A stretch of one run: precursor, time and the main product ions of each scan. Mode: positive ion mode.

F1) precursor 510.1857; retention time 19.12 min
492.3365/58
465.0309/999
463.8915/85
447.0457/544
446.2376/46
373.0428/248
372.0829/46
371.0842/60
299.0164/102
297.9926/37
296.9851/43
224.9628/54
222.9687/54
184.0113/34
166.9260/43
148.9857/44

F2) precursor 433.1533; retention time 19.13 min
433.1476/294
415.3599/31
377.8479/56
377.0542/999
335.1853/989
323.0003/39
320.9868/365
279.1092/313
271.2574/109
244.9674/82
223.0063/72
215.1105/79
159.1106/33

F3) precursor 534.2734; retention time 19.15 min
489.2414/112
478.2123/210
433.7915/55
433.1557/999

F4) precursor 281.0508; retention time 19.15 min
281.0514/999
266.9994/29
265.0199/130

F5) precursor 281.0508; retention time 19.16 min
264.2715/216
263.2312/999
262.2063/42
246.2192/120
245.2598/367
235.2512/78
225.2473/36
223.2039/49
221.1287/573
207.0644/85
205.1554/36
197.1862/35
193.1823/44
165.1892/34
153.1723/50
151.1711/40
137.1450/43
95.1227/38

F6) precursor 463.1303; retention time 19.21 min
448.0822/57
447.1353/991
446.3593/401
445.3277/111
428.3745/73
421.3517/100
419.3239/999
406.3134/58
405.1295/61
401.3204/162
307.2651/151
298.1181/49
289.1725/108
225.2206/54
187.2002/67
171.1684/327
123.0869/65
113.1512/436

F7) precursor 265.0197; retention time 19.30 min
248.1358/113
247.2441/999
229.1174/141
223.9493/35
223.2327/79
221.1880/30
219.2192/105
211.1142/33
183.1015/36
169.1741/48
167.1774/35
163.1147/65
151.1488/42
135.1516/43
133.0902/46
131.0750/39
129.0100/38
127.1655/46

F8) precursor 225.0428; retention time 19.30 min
216.9831/91
211.0077/611
209.0285/999
207.1509/112
193.2215/64
183.9788/65
171.1010/72
165.0693/72
130.1176/62
124.9235/55
111.8887/65
110.9686/71
109.1020/76
105.0331/173
102.0818/60

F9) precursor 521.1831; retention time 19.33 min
506.0227/201
489.9957/71
456.4646/57
447.1053/54
446.8939/63
297.8117/51
219.9632/55
200.9584/53
185.0769/117
184.0732/999
171.1636/47
158.8184/67
125.1161/47
113.9568/52
109.1003/57
104.1069/478

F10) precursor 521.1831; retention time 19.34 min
512.6577/80
506.0482/83
505.0602/215
504.3746/151
503.3848/931
502.3572/999
487.1006/105
477.3138/84
476.2214/289
475.2717/184
465.1128/86
463.3648/88
461.2798/93
459.2955/145
456.8665/132
299.0673/136
280.9952/77
184.0396/342

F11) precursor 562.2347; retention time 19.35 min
553.5675/134
545.4903/175
544.3967/466
543.4629/226
517.3493/426
506.1775/344
504.3059/120
503.3300/999
502.1329/360
501.4260/96
499.2436/216
481.2910/121
474.3350/130
463.1322/277
461.3322/159
433.2236/334
421.2820/134
371.1087/146

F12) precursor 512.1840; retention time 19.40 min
494.4059/32
493.4528/37
466.9159/999
465.4139/40
455.2392/38
449.1245/450
448.4825/56
375.0922/177
374.1539/53
373.1812/83
301.0194/43
300.1276/36
299.0363/50
225.0736/52

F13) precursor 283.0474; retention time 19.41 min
283.0483/999
267.0163/18
266.0237/8
252.2675/7
249.9832/6
150.9211/5
144.9602/5
136.8253/5

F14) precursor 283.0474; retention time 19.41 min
266.9918/280
265.2278/999
264.2085/100
255.2879/100
251.2027/88
247.1545/156
227.0748/51
225.0755/84
223.1386/124
213.1696/45
209.0223/65
183.1986/45
177.0474/142
163.0952/68
151.1459/57
137.1524/45
133.0785/82
125.0105/48

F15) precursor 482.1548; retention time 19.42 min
465.3621/664
464.3144/999
462.4142/52
437.3641/188
419.3058/103
341.2875/171
339.3166/32
283.1823/95

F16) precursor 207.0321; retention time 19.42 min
207.0320/999
196.9736/14
192.9798/35
190.9996/39
189.1631/14
176.9826/14
164.9298/47
125.0710/446

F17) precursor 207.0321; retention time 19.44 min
204.0913/429
197.0953/98
193.9655/85
192.9539/640
189.1294/999
166.0602/213
165.1970/119
151.1444/534
149.1054/128
147.0540/380
137.1043/95
135.1692/176
133.0378/145
125.0857/370
123.1539/202
122.1340/103
111.1468/162
109.0568/109

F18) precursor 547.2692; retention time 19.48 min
530.4888/245
529.4047/999
528.3655/258
517.7205/63
502.3210/65
491.2341/388
489.4328/96
488.2872/61
487.3629/121
484.2757/102
459.2761/104
449.2225/57
445.3217/58
442.4105/67
434.2471/84
362.3499/92
339.4148/65
184.1855/70

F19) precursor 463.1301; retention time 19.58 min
446.1131/999
445.3168/591
444.3596/137
427.4362/47
418.4613/54
417.2759/105
405.4286/45
404.4000/30
403.2477/80
389.2199/52
384.2889/58
371.0753/52
361.3538/40
358.1698/41
297.1413/120
223.0874/42

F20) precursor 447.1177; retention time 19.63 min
361.0262/999
360.0280/125
359.0272/150
357.0456/35
343.0156/591
342.0172/116
341.0194/112
326.9843/111
276.0500/34
227.0396/51
225.0479/39
210.2333/37
207.0303/35
167.0552/75
151.0415/152
150.0440/78
149.0447/372
149.0223/60

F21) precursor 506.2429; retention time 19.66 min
451.0830/34
446.2742/45
365.3045/999
123.0809/34
100.1120/59

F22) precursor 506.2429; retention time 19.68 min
489.3019/322
488.2243/235
461.3636/206
447.2972/34
446.3221/46
443.3236/73
419.2375/33
365.8946/65
365.2936/999

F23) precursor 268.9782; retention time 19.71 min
251.8503/117
251.1721/999
233.1982/220
223.2171/60
205.2007/34
187.0573/47
127.0491/42

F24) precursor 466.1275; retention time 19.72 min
449.2822/379
448.3938/184
447.7205/94
434.2740/40
421.2937/999
406.1947/55
403.3635/69
307.1718/55
239.1189/107
113.0564/53

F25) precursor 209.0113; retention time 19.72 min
192.9800/999
191.1778/870
191.1433/636
191.1055/480
173.1323/351
167.0791/397
163.1497/393
163.1119/468
160.0800/350
151.0736/413
149.1322/584
149.0966/535
135.1172/549
125.0968/383
121.1003/442
111.0812/405
109.1012/394
95.0854/424

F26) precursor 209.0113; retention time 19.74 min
195.0140/42
193.8211/67
192.9722/901
191.1313/999
182.2006/48
181.1488/58
173.0889/57
168.0418/54
163.1297/79
153.1903/58
151.1428/128
149.0841/259
147.1359/35
137.1656/85
135.1241/38
124.1254/58
85.0319/57
81.1140/76

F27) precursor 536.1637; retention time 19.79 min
415.0364/397
359.0284/159
344.9761/284
341.0177/119
326.9655/74
299.0616/999
281.0511/840
239.0944/63
225.0428/55
223.0632/109
221.0841/135
184.0731/94
173.0802/37
167.0553/120
149.0448/616
147.0655/54

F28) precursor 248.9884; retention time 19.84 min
239.9375/86
231.1451/985
213.1454/122
207.9659/999
207.0186/210
205.0105/422
203.1936/145
193.1693/106
191.2299/204
189.9412/45
189.1025/259
187.2148/109
178.9480/102
175.1063/103
173.1198/76
135.9707/65
132.9940/44
97.0584/65

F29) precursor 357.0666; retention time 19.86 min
357.0673/999
341.0375/24
287.0065/764
286.0094/128
285.0094/216
270.9760/30
268.9957/133
266.9983/35

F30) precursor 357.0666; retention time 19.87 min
341.0970/77
340.2482/38
339.2280/103
338.3583/44
312.1521/54
297.0746/37
296.2569/35
286.9380/51
268.9056/999
267.9449/145
266.9443/310
245.0842/200
133.0364/58
115.0472/57

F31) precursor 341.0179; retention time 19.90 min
326.7188/39
325.9016/381
324.8514/999
323.1659/619
322.2543/204
308.2660/60
305.1061/93
299.2401/210
296.1348/83
295.2046/127
285.3502/85
282.9600/125
281.2655/335
267.0405/61
266.2888/45
264.3084/60
227.1447/51
151.0627/40

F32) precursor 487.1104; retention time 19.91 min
487.1087/972
469.3689/52
442.2689/39
441.3767/52
431.1998/188
281.0066/999
235.0258/449
217.0174/37

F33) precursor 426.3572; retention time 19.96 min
409.3679/151
408.2778/242
381.2883/843
368.3360/40
367.2967/999
366.3138/45
363.3516/88
311.2627/155
297.1779/219
283.2136/236
269.1336/171
265.2424/262
255.2494/113
241.1553/79
227.0839/51
157.0543/64
149.1836/37
144.1293/38

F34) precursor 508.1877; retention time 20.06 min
463.0092/999
461.5424/40
445.0679/593
371.0588/361
297.0200/181
222.9800/130
166.9609/67
148.9593/76

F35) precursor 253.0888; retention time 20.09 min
235.1812/999
217.2354/114
211.9091/47
211.0817/675
207.2228/132
197.0684/44
195.0043/427
193.0838/139
191.0806/35
179.1381/45
175.0912/33
169.0443/74
165.1616/63
155.0814/34
140.9854/44
137.0799/44
127.0509/31
123.1380/51

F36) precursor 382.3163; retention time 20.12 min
365.3233/67
364.2803/442
339.9618/33
337.1213/463
324.0969/51
322.1933/35
175.0497/580
103.0531/999

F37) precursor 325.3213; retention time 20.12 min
325.3229/999
309.9611/174
307.2593/169
307.2079/163
281.0515/127
269.1728/137
123.1173/311
109.1011/304
95.0856/200

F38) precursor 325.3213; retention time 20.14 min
308.2772/165
307.2348/999
289.2494/220
284.2653/43
283.1786/50
281.1409/69
280.3296/161
279.2288/84
269.2229/44
267.2456/86
265.1911/115
247.2466/50
233.1912/40
223.2249/42
209.2199/59
207.1768/50
165.1295/39
137.1112/62

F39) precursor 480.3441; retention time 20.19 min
480.3408/999
463.2921/33
462.2751/753
435.3336/99
419.2876/31
417.2621/67
339.2357/278
273.9393/65
272.9392/92
240.0216/125
184.0676/38
180.9243/70
104.0851/130

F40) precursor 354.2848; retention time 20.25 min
337.2835/376
336.2332/82
309.2303/52
266.9407/141
175.0339/718
103.0361/999

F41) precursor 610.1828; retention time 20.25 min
507.3226/70
418.9949/160
415.0362/69
400.9845/278
355.0694/966
344.9760/155
326.9656/53
299.0615/387
285.0094/999
281.0509/350
268.9780/42
266.9986/177
239.0943/265
225.0429/72
221.0839/608
184.0730/60
167.0552/104
149.0447/482

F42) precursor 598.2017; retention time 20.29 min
581.4683/138
580.3719/252
553.4275/109
535.1461/652
521.0934/999
520.4829/188
519.0926/43
517.3939/34
503.0957/276
298.9240/189
297.0233/215
280.9828/297
222.9937/104
184.0668/40

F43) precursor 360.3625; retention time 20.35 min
343.2690/55
342.2191/122
315.1196/118
297.2490/87
242.2517/258
240.2369/999
119.0569/771
91.0296/35

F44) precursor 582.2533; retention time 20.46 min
433.1538/999
377.0916/616
321.0289/147
244.9975/56

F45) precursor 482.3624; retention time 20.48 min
482.3605/402
421.2094/80
184.0732/197
167.9796/37
124.9999/38
104.1071/999

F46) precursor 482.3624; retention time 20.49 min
465.3230/69
464.3459/111
437.2392/78
421.1947/420
419.2519/31
167.9481/43
104.0649/999

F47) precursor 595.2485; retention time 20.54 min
586.3077/285
577.5563/999
576.4517/428
563.4535/273
559.5802/201
551.4797/318
550.5895/379
537.2687/436
535.3673/244
534.3444/163
532.4016/226
531.5193/349
513.2667/204
505.4966/163
488.2296/297
435.4007/186
363.2707/177
195.1078/238

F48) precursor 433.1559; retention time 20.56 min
433.1540/999
377.0916/176
321.0287/114
244.9976/990
210.9499/38
208.9532/33
189.1638/34
147.1169/205
98.9843/330

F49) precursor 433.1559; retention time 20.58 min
415.3035/65
377.0682/999
335.1113/87
322.9683/102
320.9251/213
244.9534/78

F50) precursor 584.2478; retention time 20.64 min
435.1600/123
434.1577/47
433.1538/999
379.0966/51
378.0937/44
377.0915/648
321.0286/194
244.9974/86

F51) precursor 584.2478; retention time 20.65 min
539.1920/196
435.1686/111
434.1219/80
433.1159/999

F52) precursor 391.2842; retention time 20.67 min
374.1696/40
373.2344/86
279.1073/999
261.1307/203
166.9506/244
148.9403/882
113.0583/314

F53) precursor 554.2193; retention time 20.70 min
543.1314/39
537.3502/999
536.3654/296
535.5924/68
519.2621/43
518.2894/48
510.3158/39
509.3759/367
496.3886/51
494.2776/91
491.3867/308
473.3445/92
468.2461/35
449.2985/51
433.1462/110
424.2413/50
393.3128/37
369.2607/36

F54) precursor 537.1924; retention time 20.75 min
520.0286/280
504.0392/99
481.0999/471
433.1148/615
377.0502/999
281.9892/40

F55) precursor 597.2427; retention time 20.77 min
580.4707/404
579.5334/967
578.8795/999
563.7131/301
561.2207/763
552.4859/356
551.5916/537
539.4679/311
538.5126/306
537.3181/519
536.1419/338
533.6099/274
515.2776/308
512.2912/391
509.2815/279
432.1046/253
351.2482/301
194.9459/318

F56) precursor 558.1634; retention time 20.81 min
541.3369/102
540.3881/105
539.6678/57
523.1501/33
515.3099/38
498.3699/34
497.3333/37
495.3525/116
481.9408/51
481.0296/999
479.8321/32
477.2614/57
455.1138/221
417.3318/69

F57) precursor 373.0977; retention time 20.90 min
357.0677/264
287.0070/318
286.0098/38
285.0099/91
284.2665/235
283.2635/999
268.9964/61

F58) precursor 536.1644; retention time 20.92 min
518.3604/57
503.1070/94
415.0367/586
359.0287/168
344.9764/141
341.0180/109
326.9654/44
299.0618/999
281.0511/855
239.0945/51
223.0633/106
221.0841/129
184.0732/471
173.0807/64
167.0553/100
149.0448/494
147.0657/41
104.1071/212

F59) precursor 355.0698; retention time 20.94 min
286.0095/999
285.0094/435
269.9782/45
267.9988/192
266.9991/72

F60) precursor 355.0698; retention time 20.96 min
340.0452/68
339.2206/254
338.2346/354
311.0804/426
300.1483/41
296.1029/137
293.1725/167
282.1996/60
281.2799/61
269.1272/71
267.9962/999
266.8772/358
264.1859/207
256.0880/51
255.1288/45
177.1495/59
176.0808/68
103.0853/72

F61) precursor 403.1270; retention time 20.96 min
367.3920/36
367.2670/33
343.1945/130
342.9982/37
331.2079/75
284.2663/309
283.2633/999
267.2685/84
205.0936/35
203.9218/35
202.2171/53
175.1113/37
141.8705/35
135.1169/38
135.0624/193
123.0813/35
123.0417/47
109.1009/52

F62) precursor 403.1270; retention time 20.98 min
387.0918/106
385.2711/930
367.3298/182
361.1870/89
358.3471/363
357.3814/127
347.2896/100
345.2361/113
344.3123/189
343.3302/455
340.7235/142
339.9590/285
329.1098/498
284.3039/195
283.2418/999
255.1501/125
239.9684/85
135.0436/81

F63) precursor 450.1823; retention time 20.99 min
434.1870/38
433.1786/46
432.2549/255
431.4174/81
405.9657/38
405.1911/884
404.4100/105
392.2365/50
390.0056/79
387.2238/72
373.8585/57
373.0310/999
372.1696/60
307.1151/65
289.1740/35
127.0347/38
123.1180/34

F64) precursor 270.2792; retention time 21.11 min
253.1351/196
252.1576/349
234.2602/82
225.1027/31
209.9428/36
158.1277/999

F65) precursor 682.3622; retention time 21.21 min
638.3088/119
637.3054/464
582.2462/227
581.2427/999
526.1838/35
525.1799/199
393.0866/45

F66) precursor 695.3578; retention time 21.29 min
687.2432/424
686.0122/240
678.1525/275
677.4755/999
676.5176/246
650.5742/222
619.4634/231
610.2589/465
592.4987/352
580.5475/238
561.5190/318
551.5038/284
510.5865/276
503.8022/415
407.3773/224
353.3000/218
349.3206/236
326.2489/290

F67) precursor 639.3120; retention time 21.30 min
639.3108/134
583.2486/999
582.2457/241
527.1860/319
526.1839/159
471.1215/36
395.0913/77
394.0900/81
393.0868/57

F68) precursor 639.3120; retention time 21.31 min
583.2594/940
582.3748/999
581.4373/130
527.2545/31
526.2524/30

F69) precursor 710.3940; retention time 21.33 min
693.5161/247
692.5631/348
675.6118/238
666.4875/156
665.5994/519
652.3623/211
651.4713/147
647.4628/339
637.3746/999
636.4967/168
623.2596/152
589.4123/132
585.6869/186
529.4225/212
525.5753/213
463.4487/213
185.1248/153
184.0454/152

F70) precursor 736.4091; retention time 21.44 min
719.0543/999
637.3584/129
551.5702/139
185.0326/57
184.0057/174

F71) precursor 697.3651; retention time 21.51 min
679.5372/79
639.3782/61
638.3023/123
637.2908/999
634.5810/35
599.5724/119
573.5272/33
512.4436/77

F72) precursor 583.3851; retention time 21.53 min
527.1851/573
526.1823/133
471.1226/120
470.1215/52
395.0912/156
394.0897/121
393.0861/64
339.0284/86
338.0268/82
337.0233/85
219.1740/999
163.1116/31

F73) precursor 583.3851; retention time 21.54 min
538.1852/46
527.1908/699
526.2120/167
434.1331/64
219.1004/999

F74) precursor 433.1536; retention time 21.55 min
377.0599/711
335.1714/999
322.9672/49
320.9897/256
279.0728/230
271.1758/123
244.9263/57
223.0417/58
215.0784/62

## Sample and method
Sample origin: Mus musculus
MS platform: LTQ Orbitrap Velos Pro
Method: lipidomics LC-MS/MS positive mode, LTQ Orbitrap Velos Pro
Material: lung
Time: 2 days
Data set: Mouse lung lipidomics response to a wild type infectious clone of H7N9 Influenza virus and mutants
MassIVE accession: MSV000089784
